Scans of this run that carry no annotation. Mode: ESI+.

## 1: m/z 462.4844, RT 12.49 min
ProductMz | Relative intensity
159.974 | 12.7
190.021 | 8.6
201.986 | 100.0
255.177 | 14.0
258.007 | 11.0
305.088 | 14.7
314.091 | 7.7
352.115 | 10.3
366.056 | 7.2
380.182 | 9.2
394.230 | 11.6
395.173 | 10.1
402.200 | 15.4
406.193 | 8.9
443.415 | 8.9
444.004 | 9.4
445.250 | 19.5
446.263 | 16.5

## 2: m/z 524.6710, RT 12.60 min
ProductMz | Relative intensity
262.069 | 7.0
327.149 | 10.9
330.167 | 30.0
331.178 | 11.7
421.163 | 7.2
422.199 | 8.7
423.175 | 14.8
424.228 | 8.0
454.208 | 16.4
455.180 | 19.2
456.275 | 10.0
474.264 | 10.1
479.320 | 10.5
491.322 | 15.7
492.253 | 100.0
493.246 | 29.4
494.302 | 9.0
506.299 | 12.6

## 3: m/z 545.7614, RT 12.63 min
ProductMz | Relative intensity
196.085 | 4.8
198.078 | 8.7
250.139 | 2.8
411.293 | 3.0
468.153 | 3.2
470.255 | 3.3
486.281 | 6.2
487.274 | 4.1
489.285 | 9.4
490.197 | 3.6
503.234 | 3.3
526.211 | 4.7
527.303 | 3.1
528.342 | 3.9
529.262 | 6.2
530.206 | 100.0
531.246 | 38.6
532.212 | 14.3

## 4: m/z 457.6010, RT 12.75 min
ProductMz | Relative intensity
189.054 | 4.1
212.225 | 28.2
245.168 | 4.4
257.170 | 17.1
275.209 | 32.6
312.096 | 3.7
366.424 | 100.0
367.442 | 25.7
393.240 | 5.6
402.108 | 3.8
415.347 | 4.1
421.298 | 5.7
421.870 | 3.9
438.253 | 40.1
438.425 | 5.8
439.263 | 14.0
439.748 | 3.7
440.390 | 9.3

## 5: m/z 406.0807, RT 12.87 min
ProductMz | Relative intensity
119.130 | 1.4
130.055 | 19.2
182.052 | 2.8
183.062 | 1.7
185.136 | 1.5
195.061 | 1.4
195.997 | 1.2
257.163 | 2.4
259.164 | 1.4
271.220 | 1.2
372.221 | 8.0
373.275 | 2.0
388.276 | 19.3
389.274 | 7.3
390.239 | 100.0
391.248 | 32.4
392.229 | 2.4
392.409 | 1.2

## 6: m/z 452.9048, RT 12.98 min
ProductMz | Relative intensity
295.164 | 10.6
309.138 | 27.2
310.303 | 9.0
311.273 | 3.5
312.386 | 100.0
313.370 | 19.5
325.146 | 15.0
339.157 | 3.6
410.257 | 3.1
411.172 | 21.6
413.235 | 18.0
431.497 | 3.7
431.768 | 4.3
432.021 | 4.6
432.428 | 5.3
432.843 | 6.5
433.147 | 5.4
450.053 | 6.5

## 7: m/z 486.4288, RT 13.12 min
ProductMz | Relative intensity
228.180 | 2.4
273.201 | 1.6
283.014 | 1.2
315.207 | 100.0
316.206 | 23.9
333.179 | 4.6
395.460 | 1.4
407.214 | 1.7
412.223 | 2.6
427.453 | 1.4
440.249 | 4.9
441.166 | 11.4
441.994 | 3.0
467.313 | 1.5
468.238 | 1.2
470.318 | 3.2
472.205 | 7.0
473.318 | 2.1

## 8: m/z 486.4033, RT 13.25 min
ProductMz | Relative intensity
212.263 | 4.4
240.191 | 6.7
256.273 | 5.1
315.174 | 100.0
316.179 | 24.1
333.213 | 7.1
394.443 | 38.0
395.387 | 7.6
427.236 | 5.2
428.185 | 3.7
440.255 | 6.1
441.187 | 17.3
466.311 | 3.3
467.228 | 3.8
468.281 | 8.5
469.215 | 4.6
472.182 | 16.6
473.237 | 9.4

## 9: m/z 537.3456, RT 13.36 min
ProductMz | Relative intensity
198.112 | 17.2
210.116 | 4.5
299.367 | 4.7
312.289 | 7.4
339.171 | 4.6
340.016 | 4.9
401.137 | 8.2
413.090 | 14.2
450.269 | 6.0
468.178 | 7.6
469.185 | 100.0
470.183 | 30.8
481.173 | 14.5
482.167 | 4.6
518.269 | 9.4
519.341 | 5.4
520.223 | 9.4
521.268 | 4.9

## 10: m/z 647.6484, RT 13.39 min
ProductMz | Relative intensity
235.031 | 11.7
273.100 | 5.6
291.063 | 13.6
329.142 | 16.3
347.194 | 17.3
367.120 | 6.4
385.208 | 34.8
386.192 | 5.7
441.264 | 100.0
442.296 | 26.1
535.295 | 8.7
591.333 | 47.4
592.334 | 19.8
599.481 | 6.9
600.544 | 5.2
601.467 | 5.4
643.310 | 10.2
645.311 | 15.3

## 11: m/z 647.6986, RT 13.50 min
ProductMz | Relative intensity
235.015 | 12.6
291.057 | 14.1
313.051 | 6.3
329.145 | 10.4
330.165 | 5.8
347.172 | 11.7
385.211 | 33.0
386.174 | 10.5
441.278 | 100.0
442.264 | 40.9
527.374 | 16.4
528.358 | 6.0
591.296 | 45.2
592.355 | 24.8
593.356 | 6.8
601.259 | 12.7
629.259 | 28.7
630.282 | 13.0

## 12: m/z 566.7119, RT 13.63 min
ProductMz | Relative intensity
241.078 | 3.8
254.112 | 9.1
341.328 | 86.9
342.322 | 15.1
359.223 | 8.4
385.748 | 3.6
386.285 | 6.4
387.238 | 100.0
387.698 | 49.9
388.195 | 48.2
388.737 | 12.4
389.214 | 6.3
415.287 | 5.4
417.152 | 4.1
491.207 | 9.1
507.196 | 10.1
508.244 | 3.8
509.239 | 3.1

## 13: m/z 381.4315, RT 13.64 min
ProductMz | Relative intensity
113.053 | 40.4
195.115 | 40.5
230.178 | 42.0
251.084 | 57.7
269.053 | 97.2
285.147 | 31.6
292.147 | 88.9
292.959 | 100.0
295.178 | 47.3
295.932 | 89.3
337.366 | 61.0
338.980 | 88.5
339.214 | 65.9
341.242 | 30.8
361.017 | 93.3
362.131 | 37.5
363.138 | 66.2
367.084 | 38.1

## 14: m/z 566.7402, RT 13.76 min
ProductMz | Relative intensity
327.152 | 11.3
341.362 | 7.0
357.179 | 7.4
373.045 | 6.9
387.216 | 8.1
463.298 | 7.6
468.364 | 6.7
469.223 | 13.3
507.354 | 9.2
509.178 | 7.1
511.324 | 6.5
521.214 | 7.1
547.207 | 8.1
548.479 | 17.1
549.518 | 15.9
550.227 | 8.6
550.518 | 6.5
551.363 | 100.0

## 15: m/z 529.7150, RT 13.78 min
ProductMz | Relative intensity
198.087 | 91.7
238.272 | 64.3
349.116 | 44.2
366.303 | 44.7
455.148 | 61.2
463.116 | 48.4
470.162 | 93.3
483.344 | 100.0
487.461 | 98.2
491.679 | 48.7
496.183 | 57.7
497.304 | 59.2
510.322 | 70.1
511.188 | 73.1
512.291 | 50.2
514.162 | 69.2
514.354 | 88.9
522.398 | 48.3

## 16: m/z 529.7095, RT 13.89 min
ProductMz | Relative intensity
202.002 | 75.5
226.053 | 20.6
259.116 | 19.5
299.129 | 23.8
349.145 | 34.9
355.167 | 31.9
360.396 | 66.3
399.256 | 26.9
474.242 | 23.3
483.300 | 83.7
484.277 | 42.6
485.371 | 27.9
507.186 | 20.5
510.320 | 48.6
511.081 | 27.4
511.288 | 58.5
512.403 | 100.0
513.352 | 42.2

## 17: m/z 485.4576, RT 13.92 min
ProductMz | Relative intensity
289.013 | 33.2
305.262 | 40.5
313.199 | 40.8
315.219 | 100.0
327.136 | 32.7
329.115 | 38.6
361.129 | 41.5
373.198 | 41.5
402.254 | 37.3
429.273 | 47.5
441.198 | 35.5
443.222 | 55.5
464.542 | 57.2
466.351 | 57.7
467.290 | 61.0
468.296 | 32.5
470.191 | 42.9
474.679 | 38.5

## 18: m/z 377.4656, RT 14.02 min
ProductMz | Relative intensity
183.088 | 12.6
185.131 | 7.8
197.091 | 8.0
213.145 | 12.2
223.074 | 7.1
227.201 | 11.4
237.145 | 6.1
251.159 | 40.8
252.151 | 10.7
253.149 | 24.5
265.206 | 8.3
269.240 | 8.5
283.189 | 17.1
293.179 | 100.0
294.187 | 21.4
297.255 | 15.4
307.191 | 22.2
335.242 | 8.6

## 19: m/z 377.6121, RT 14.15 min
ProductMz | Relative intensity
155.057 | 9.3
183.093 | 10.4
197.101 | 8.5
213.206 | 8.7
225.137 | 6.9
237.111 | 10.3
251.139 | 37.8
252.142 | 6.9
253.172 | 25.7
265.128 | 8.4
269.204 | 8.5
279.163 | 6.9
283.224 | 16.1
293.147 | 100.0
294.208 | 27.8
297.228 | 16.9
307.175 | 17.0
311.202 | 7.4

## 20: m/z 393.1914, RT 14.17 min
ProductMz | Relative intensity
113.105 | 6.8
149.009 | 100.0
150.039 | 7.1
166.987 | 23.0
168.049 | 2.6
226.053 | 1.3
259.951 | 6.5
260.198 | 7.0
260.890 | 1.6
261.236 | 1.7
268.127 | 1.5
278.180 | 2.9
279.042 | 48.1
280.052 | 7.5
281.103 | 17.8
292.181 | 1.4
319.117 | 1.5
375.221 | 3.7

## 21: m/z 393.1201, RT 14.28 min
ProductMz | Relative intensity
113.080 | 12.5
148.992 | 100.0
149.974 | 8.3
167.013 | 27.9
209.050 | 6.2
249.152 | 6.3
260.239 | 8.1
261.024 | 8.9
263.144 | 6.5
267.106 | 8.2
268.195 | 8.6
269.198 | 6.2
279.051 | 66.1
280.011 | 7.2
281.160 | 10.4
289.172 | 10.2
348.251 | 6.6
375.306 | 10.3

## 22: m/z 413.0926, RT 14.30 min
ProductMz | Relative intensity
170.908 | 8.6
189.008 | 7.4
195.063 | 4.7
241.153 | 6.4
268.136 | 9.5
269.154 | 11.6
285.194 | 7.5
287.203 | 6.0
299.035 | 4.8
301.074 | 32.8
309.179 | 8.1
313.114 | 4.5
353.182 | 4.7
375.255 | 6.0
383.306 | 8.0
393.271 | 100.0
394.186 | 21.4
395.275 | 9.3

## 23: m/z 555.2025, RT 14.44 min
ProductMz | Relative intensity
183.069 | 24.8
213.026 | 23.7
255.138 | 38.2
282.031 | 28.6
283.115 | 27.9
298.337 | 48.6
311.264 | 20.9
313.155 | 68.0
327.168 | 42.0
329.206 | 42.7
330.208 | 21.9
371.181 | 100.0
395.149 | 26.8
493.320 | 27.1
511.140 | 43.8
535.130 | 31.6
537.296 | 39.2
539.376 | 59.8

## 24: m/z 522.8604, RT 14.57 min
ProductMz | Relative intensity
269.181 | 9.7
270.330 | 62.0
271.339 | 19.6
283.141 | 9.3
296.370 | 12.3
297.142 | 18.4
298.315 | 100.0
299.294 | 10.1
327.107 | 9.0
365.009 | 9.8
407.271 | 21.7
463.234 | 15.0
464.337 | 9.8
465.380 | 48.9
475.141 | 10.8
477.117 | 17.0
504.303 | 21.4
507.164 | 11.3

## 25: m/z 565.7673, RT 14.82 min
ProductMz | Relative intensity
227.136 | 5.7
241.039 | 15.1
285.035 | 44.7
286.033 | 10.4
293.130 | 100.0
294.083 | 13.1
295.115 | 7.3
296.284 | 33.2
297.290 | 5.6
329.215 | 5.5
330.142 | 5.8
430.827 | 6.5
519.312 | 7.6
521.322 | 7.0
546.410 | 8.3
547.365 | 15.0
548.300 | 8.2
549.268 | 10.1

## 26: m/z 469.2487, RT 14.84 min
ProductMz | Relative intensity
270.232 | 20.7
283.075 | 9.1
284.156 | 7.9
299.208 | 18.4
300.202 | 6.9
339.118 | 8.3
341.234 | 7.8
355.055 | 9.9
398.178 | 9.2
402.178 | 7.2
406.825 | 7.5
412.269 | 16.3
425.360 | 6.8
433.522 | 7.6
449.184 | 16.6
450.239 | 10.0
450.505 | 8.9
467.168 | 100.0

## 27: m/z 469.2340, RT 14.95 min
ProductMz | Relative intensity
190.038 | 6.8
283.088 | 11.5
299.169 | 9.1
315.159 | 6.9
327.144 | 10.9
327.709 | 9.8
337.082 | 10.1
339.091 | 20.9
355.050 | 15.4
385.254 | 8.4
393.220 | 13.1
405.238 | 7.9
423.204 | 8.8
434.744 | 7.4
449.321 | 7.3
450.403 | 7.5
451.182 | 12.3
467.183 | 100.0

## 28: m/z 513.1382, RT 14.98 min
ProductMz | Relative intensity
212.053 | 2.5
255.122 | 6.0
256.265 | 4.8
283.125 | 4.6
327.203 | 12.7
353.240 | 2.3
378.320 | 2.4
419.120 | 2.1
443.173 | 2.5
445.317 | 3.7
467.194 | 3.5
493.120 | 3.7
494.257 | 2.2
495.139 | 12.5
495.433 | 2.4
496.246 | 2.7
497.167 | 2.1
511.206 | 100.0

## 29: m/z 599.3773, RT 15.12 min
ProductMz | Relative intensity
313.068 | 13.5
314.203 | 15.1
371.184 | 27.1
375.277 | 100.0
376.241 | 23.8
377.262 | 55.8
415.287 | 17.7
445.316 | 20.1
467.145 | 20.0
496.346 | 15.1
537.159 | 24.5
538.358 | 12.3
554.004 | 27.1
554.566 | 19.6
554.987 | 62.5
555.255 | 70.1
567.380 | 13.3
597.438 | 34.7

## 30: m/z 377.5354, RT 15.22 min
ProductMz | Relative intensity
183.086 | 13.8
185.148 | 8.9
195.119 | 6.6
213.182 | 10.1
227.171 | 7.2
237.102 | 7.1
251.125 | 44.3
252.142 | 11.2
253.161 | 25.6
265.112 | 6.9
269.211 | 13.0
283.195 | 15.0
293.201 | 100.0
294.185 | 19.5
295.160 | 7.0
297.245 | 11.2
307.153 | 24.0
335.282 | 8.7

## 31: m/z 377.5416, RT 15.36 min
ProductMz | Relative intensity
157.074 | 7.4
183.096 | 11.3
199.170 | 6.7
213.111 | 9.0
223.109 | 8.3
227.210 | 7.1
237.102 | 7.9
251.170 | 34.8
252.094 | 9.4
253.153 | 19.7
269.213 | 9.9
283.175 | 14.3
293.163 | 100.0
294.193 | 22.2
297.227 | 9.6
307.213 | 21.0
308.189 | 8.3
335.259 | 8.4

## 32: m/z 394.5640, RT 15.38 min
ProductMz | Relative intensity
134.124 | 26.3
199.128 | 11.1
211.140 | 10.0
213.132 | 5.5
227.135 | 4.8
251.129 | 7.2
267.139 | 28.9
268.159 | 100.0
269.160 | 42.8
270.121 | 7.0
283.195 | 4.3
291.171 | 6.3
297.197 | 3.7
309.215 | 6.7
322.280 | 5.9
323.247 | 12.2
335.244 | 12.2
375.267 | 6.4

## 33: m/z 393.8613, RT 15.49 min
ProductMz | Relative intensity
134.133 | 4.0
185.140 | 5.2
199.081 | 8.2
211.137 | 6.4
213.171 | 7.3
227.190 | 5.4
251.117 | 8.4
265.128 | 3.7
267.105 | 27.1
268.117 | 100.0
269.136 | 48.4
270.216 | 6.0
283.251 | 6.3
291.110 | 4.3
309.159 | 12.5
323.180 | 9.2
335.258 | 16.4
375.273 | 10.4

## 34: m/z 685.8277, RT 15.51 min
ProductMz | Relative intensity
337.303 | 31.0
367.158 | 24.8
402.179 | 24.3
426.366 | 24.0
430.928 | 34.7
449.991 | 34.4
479.210 | 21.8
506.334 | 21.2
516.959 | 27.3
530.334 | 41.2
599.241 | 59.6
600.183 | 36.7
616.385 | 55.7
616.592 | 22.0
640.294 | 100.0
641.096 | 47.0
641.259 | 30.6
683.421 | 44.4

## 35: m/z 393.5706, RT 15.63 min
ProductMz | Relative intensity
134.067 | 5.3
194.996 | 5.7
199.088 | 10.7
201.070 | 5.6
211.098 | 14.9
241.130 | 5.9
251.136 | 6.5
253.130 | 6.4
265.162 | 5.3
267.165 | 32.5
268.122 | 100.0
269.136 | 50.9
270.116 | 6.4
309.142 | 4.7
323.154 | 5.8
335.275 | 15.1
375.246 | 8.9
377.129 | 5.4

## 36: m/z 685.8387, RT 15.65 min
ProductMz | Relative intensity
196.126 | 21.6
428.257 | 19.6
429.291 | 40.4
467.135 | 15.4
515.351 | 17.2
599.220 | 87.1
615.427 | 56.4
616.509 | 41.2
618.466 | 16.1
640.265 | 100.0
641.332 | 26.5
643.219 | 31.2
647.329 | 16.3
649.510 | 20.1
666.426 | 17.9
668.397 | 24.4
673.007 | 32.7
683.468 | 30.9

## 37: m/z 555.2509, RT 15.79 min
ProductMz | Relative intensity
269.209 | 31.0
273.173 | 24.8
327.149 | 100.0
332.812 | 45.0
371.211 | 85.2
401.366 | 32.6
426.178 | 33.7
445.219 | 28.6
467.124 | 45.3
483.332 | 36.6
493.207 | 29.2
495.413 | 34.5
511.183 | 62.5
511.317 | 30.0
533.139 | 32.5
536.214 | 30.5
537.187 | 29.2
539.259 | 40.6

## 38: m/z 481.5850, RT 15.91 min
ProductMz | Relative intensity
283.079 | 1.4
325.177 | 19.7
326.177 | 3.0
341.195 | 1.2
355.178 | 100.0
356.183 | 24.0
357.202 | 3.4
409.997 | 1.0
453.304 | 4.3
454.302 | 1.6
463.118 | 1.0

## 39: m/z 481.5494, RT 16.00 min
ProductMz | Relative intensity
239.123 | 10.2
251.095 | 3.3
283.097 | 14.6
325.160 | 16.3
326.107 | 5.8
353.145 | 2.9
355.177 | 100.0
356.179 | 22.0
357.219 | 3.0
371.194 | 4.8
409.798 | 4.9
435.455 | 2.9
453.238 | 7.5
459.139 | 3.6
463.270 | 2.8
464.420 | 4.4
464.963 | 2.8
465.339 | 6.3

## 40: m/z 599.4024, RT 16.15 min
ProductMz | Relative intensity
229.110 | 22.7
255.092 | 22.4
313.179 | 100.0
314.324 | 20.6
343.095 | 22.2
344.262 | 23.1
371.187 | 20.1
372.173 | 20.1
391.188 | 21.7
431.284 | 19.7
458.366 | 24.1
467.319 | 26.0
493.259 | 20.8
555.155 | 24.4
580.326 | 26.8
581.265 | 30.5
582.379 | 27.1
597.374 | 43.4

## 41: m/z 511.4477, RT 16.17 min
ProductMz | Relative intensity
239.082 | 9.3
256.320 | 11.8
283.161 | 100.0
284.219 | 17.2
298.352 | 10.3
327.069 | 18.1
327.249 | 9.7
328.171 | 10.8
425.110 | 10.4
442.267 | 9.8
443.121 | 10.7
454.215 | 9.4
464.816 | 11.9
465.294 | 16.6
493.113 | 11.4
493.356 | 9.9
495.024 | 18.3
495.212 | 13.6

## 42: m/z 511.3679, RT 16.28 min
ProductMz | Relative intensity
256.206 | 22.2
283.183 | 100.0
284.199 | 9.4
297.152 | 8.4
327.200 | 36.7
328.270 | 12.3
369.309 | 7.8
411.290 | 9.6
439.243 | 7.6
442.061 | 13.9
442.226 | 12.0
443.093 | 11.1
447.250 | 8.3
455.228 | 10.3
465.142 | 10.6
467.239 | 19.9
493.207 | 18.1
495.335 | 44.0

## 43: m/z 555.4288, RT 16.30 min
ProductMz | Relative intensity
315.074 | 25.3
323.116 | 29.3
327.113 | 80.4
371.216 | 100.0
372.153 | 23.5
423.835 | 24.8
449.143 | 25.3
462.336 | 28.7
509.312 | 27.8
511.196 | 87.9
514.489 | 54.2
519.354 | 63.5
520.333 | 54.2
536.462 | 26.2
536.620 | 23.4
537.225 | 63.0
538.496 | 24.1
539.330 | 52.3

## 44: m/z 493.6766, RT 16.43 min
ProductMz | Relative intensity
269.108 | 12.4
270.054 | 2.5
287.039 | 1.9
323.848 | 2.6
337.040 | 2.1
338.934 | 1.7
369.165 | 9.3
369.291 | 2.4
381.238 | 100.0
382.157 | 16.7
383.320 | 2.0
434.240 | 1.8
447.152 | 3.0
449.202 | 2.5
466.514 | 2.2
467.262 | 2.7
474.814 | 1.8
477.164 | 1.4

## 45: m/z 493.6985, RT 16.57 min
ProductMz | Relative intensity
269.047 | 19.2
283.177 | 12.5
296.082 | 12.3
297.091 | 12.3
339.297 | 37.7
349.431 | 13.0
352.241 | 20.0
355.184 | 13.0
366.085 | 18.9
369.186 | 31.6
381.178 | 100.0
382.015 | 25.8
382.274 | 20.4
447.056 | 19.8
449.294 | 24.3
467.124 | 15.6
471.305 | 16.4
475.256 | 21.5

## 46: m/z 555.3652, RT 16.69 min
ProductMz | Relative intensity
177.061 | 21.6
270.303 | 18.0
314.379 | 17.1
319.026 | 23.1
327.031 | 27.2
371.174 | 100.0
374.178 | 14.6
394.772 | 20.0
449.053 | 17.3
467.157 | 22.1
468.246 | 17.8
481.867 | 17.1
510.183 | 25.4
511.183 | 60.6
519.229 | 46.0
537.352 | 59.4
538.459 | 50.6
539.202 | 18.2

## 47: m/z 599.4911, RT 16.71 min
ProductMz | Relative intensity
310.210 | 15.4
382.243 | 10.8
384.709 | 12.0
400.307 | 10.9
406.210 | 11.3
418.351 | 32.0
420.325 | 18.5
436.360 | 26.8
437.428 | 11.4
472.210 | 11.1
495.178 | 12.6
524.959 | 10.4
538.161 | 12.0
555.242 | 100.0
562.340 | 18.2
580.364 | 20.5
583.240 | 11.7
583.399 | 15.5

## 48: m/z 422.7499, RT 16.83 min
ProductMz | Relative intensity
131.061 | 1.2
134.113 | 9.1
148.150 | 11.7
149.090 | 2.7
162.130 | 1.4
195.047 | 4.7
239.102 | 2.0
322.212 | 5.5
323.286 | 1.6
336.251 | 100.0
337.255 | 28.0
338.275 | 5.8
350.263 | 12.7
351.218 | 7.5
352.257 | 1.2
364.363 | 3.6
365.253 | 1.2
377.286 | 4.1

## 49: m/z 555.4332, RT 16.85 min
ProductMz | Relative intensity
223.084 | 20.6
270.167 | 53.6
278.116 | 20.1
283.294 | 21.7
297.328 | 28.5
311.204 | 55.3
327.165 | 92.1
358.147 | 25.3
371.185 | 100.0
381.178 | 19.3
386.184 | 53.1
401.311 | 28.5
509.340 | 29.7
511.141 | 70.4
512.256 | 22.6
537.281 | 78.2
538.421 | 20.1
538.997 | 19.0

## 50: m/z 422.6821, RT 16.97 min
ProductMz | Relative intensity
134.116 | 4.7
148.118 | 8.8
195.089 | 6.8
295.139 | 2.7
296.269 | 4.4
321.068 | 2.8
322.201 | 6.7
323.163 | 4.1
336.237 | 100.0
337.261 | 33.5
338.217 | 3.9
350.257 | 11.3
351.288 | 10.6
376.888 | 4.4
377.122 | 9.7
377.344 | 3.0
378.236 | 4.5
406.100 | 2.4

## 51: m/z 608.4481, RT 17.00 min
ProductMz | Relative intensity
207.991 | 24.8
269.000 | 32.8
281.147 | 28.1
285.106 | 45.0
311.137 | 25.9
313.263 | 35.7
322.209 | 28.4
355.033 | 100.0
407.334 | 27.6
414.954 | 38.7
438.432 | 44.8
491.366 | 38.2
519.260 | 39.7
547.272 | 36.9
579.104 | 35.0
580.231 | 56.4
589.464 | 40.8
606.392 | 63.4

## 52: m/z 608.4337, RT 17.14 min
ProductMz | Relative intensity
212.100 | 56.1
234.179 | 39.1
268.983 | 42.5
339.116 | 40.1
355.024 | 67.7
393.209 | 45.6
433.741 | 100.0
442.273 | 54.9
444.310 | 49.6
480.116 | 53.1
519.439 | 48.5
549.308 | 42.6
573.307 | 44.0
587.525 | 38.5
590.345 | 64.7
591.586 | 46.5
592.479 | 64.1
597.585 | 47.0

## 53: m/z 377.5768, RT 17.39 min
ProductMz | Relative intensity
171.137 | 5.4
183.083 | 8.1
185.083 | 5.3
197.160 | 7.8
211.100 | 5.7
213.150 | 6.4
227.204 | 5.4
237.171 | 7.3
251.147 | 29.4
252.160 | 8.3
253.154 | 23.7
254.203 | 5.6
269.183 | 6.6
283.207 | 17.1
293.199 | 100.0
294.172 | 16.8
297.205 | 12.4
307.198 | 18.7

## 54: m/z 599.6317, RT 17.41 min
ProductMz | Relative intensity
362.796 | 27.8
415.190 | 89.4
423.199 | 21.6
430.905 | 31.0
473.209 | 25.3
493.306 | 30.3
494.456 | 24.9
511.258 | 24.2
513.361 | 25.8
523.248 | 21.2
527.446 | 35.0
537.068 | 40.3
555.250 | 100.0
556.168 | 31.6
557.177 | 24.2
574.805 | 38.4
580.679 | 22.8
581.315 | 23.6

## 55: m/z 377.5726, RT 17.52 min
ProductMz | Relative intensity
183.096 | 13.4
195.113 | 6.9
197.050 | 10.6
199.129 | 7.7
209.135 | 6.7
213.137 | 7.8
251.156 | 36.0
252.161 | 12.0
253.177 | 26.0
265.154 | 7.8
269.203 | 9.0
283.170 | 15.8
293.163 | 100.0
294.232 | 23.4
297.235 | 13.1
307.192 | 28.6
308.162 | 8.6
335.226 | 6.9

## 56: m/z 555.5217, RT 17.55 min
ProductMz | Relative intensity
177.008 | 27.1
327.137 | 25.5
328.293 | 27.6
371.143 | 100.0
374.991 | 25.4
421.242 | 25.6
423.277 | 30.4
427.209 | 19.2
491.389 | 31.9
509.212 | 22.9
511.174 | 93.1
513.208 | 55.1
514.341 | 23.6
515.462 | 20.3
521.349 | 49.1
536.497 | 25.2
537.384 | 54.5
548.489 | 22.1

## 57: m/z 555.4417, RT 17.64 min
ProductMz | Relative intensity
301.335 | 18.4
327.082 | 26.9
371.215 | 100.0
388.708 | 48.7
402.447 | 19.3
509.288 | 28.6
510.790 | 36.3
511.191 | 66.5
513.289 | 48.3
513.513 | 29.0
514.207 | 47.3
521.317 | 49.2
533.442 | 20.2
535.504 | 32.8
536.448 | 82.4
537.153 | 22.6
546.303 | 34.1
547.377 | 20.3

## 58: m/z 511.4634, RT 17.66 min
ProductMz | Relative intensity
256.239 | 20.5
283.095 | 100.0
327.105 | 46.6
329.117 | 18.0
341.999 | 15.8
423.680 | 21.3
437.241 | 18.1
442.137 | 27.3
442.727 | 28.1
446.237 | 15.8
450.444 | 18.7
467.266 | 41.6
488.184 | 15.5
489.746 | 24.8
492.399 | 17.6
493.418 | 31.3
495.125 | 41.3
503.159 | 19.9

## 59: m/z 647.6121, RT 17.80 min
ProductMz | Relative intensity
235.040 | 14.0
273.020 | 4.8
291.067 | 15.9
311.157 | 3.2
329.152 | 16.2
347.177 | 18.1
385.227 | 33.1
386.242 | 6.9
403.214 | 6.4
423.199 | 4.6
441.273 | 100.0
442.274 | 26.7
443.278 | 4.4
535.290 | 8.8
591.345 | 51.0
592.339 | 20.7
643.258 | 10.6
645.276 | 6.5

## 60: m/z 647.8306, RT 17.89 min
ProductMz | Relative intensity
234.986 | 10.0
273.011 | 2.5
291.057 | 10.5
310.985 | 3.0
329.174 | 11.6
347.138 | 19.4
348.185 | 4.5
367.115 | 5.1
385.213 | 41.5
386.256 | 10.3
423.091 | 2.7
441.288 | 100.0
442.250 | 26.7
535.212 | 8.9
591.312 | 47.7
592.308 | 18.5
593.309 | 3.1
636.773 | 2.2

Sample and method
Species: Fungi
Instrument: amaZon X
Preparation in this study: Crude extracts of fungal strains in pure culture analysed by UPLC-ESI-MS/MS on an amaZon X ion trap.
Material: crude extract of pure fungal culture
Method: UPLC-ESI-MS/MS, amaZon X
Setting: root endosphere isolate
Dataset: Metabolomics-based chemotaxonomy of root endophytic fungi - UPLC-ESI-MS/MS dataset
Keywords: Endophytes, Fungi
